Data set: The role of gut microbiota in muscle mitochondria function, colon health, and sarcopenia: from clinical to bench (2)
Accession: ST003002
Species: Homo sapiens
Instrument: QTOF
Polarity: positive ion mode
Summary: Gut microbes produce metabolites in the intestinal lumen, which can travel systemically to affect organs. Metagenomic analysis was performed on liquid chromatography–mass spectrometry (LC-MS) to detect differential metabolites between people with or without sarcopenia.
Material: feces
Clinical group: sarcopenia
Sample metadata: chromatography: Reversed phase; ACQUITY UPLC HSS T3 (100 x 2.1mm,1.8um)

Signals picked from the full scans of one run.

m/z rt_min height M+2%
228.196 6.63 1.2e4 -
250.177 6.63 5.0e3 -
185.115 6.86 2.6e3 -
292.235 6.87 3.8e4 1
291.229 6.88 1.6e3 -
359.182 6.90 1.9e3 -
319.190 6.91 3.6e3 -
655.275 6.93 1.7e3 -
261.139 6.98 1.2e4 -
655.274 7.08 1.5e3 -
298.274 7.11 2.4e3 -
391.284 7.22 5.7e3 -
413.266 7.22 7.8e3 -
803.541 7.22 2.7e3 -
302.306 7.23 4.6e4 1
346.332 7.28 1.0e4 -
300.290 7.29 2.5e3 -
406.331 7.33 5.1e3 -
288.290 7.34 2.3e3 -
415.212 7.35 9.5e3 -
437.193 7.35 2.2e3 -
286.144 7.42 4.4e3 -
718.335 7.42 5.2e3 32
357.279 7.45 2.0e4 3
807.572 7.46 2.6e3 -
311.294 7.48 2.1e3 -
581.238 7.49 1.7e3 -
373.128 7.49 1.6e3 -
357.279 7.55 4.3e3 -
300.290 7.57 9.6e3 -
282.279 7.57 4.0e3 -
393.287 7.57 1.4e5 1
376.260 7.57 5.1e4 2
398.242 7.57 4.5e4 2
773.492 7.57 1.4e4 6
675.541 7.57 4.3e3 -
414.215 7.57 2.6e3 -
803.544 7.65 2.6e5 8
391.285 7.65 1.3e5 -
798.587 7.65 3.4e4 7
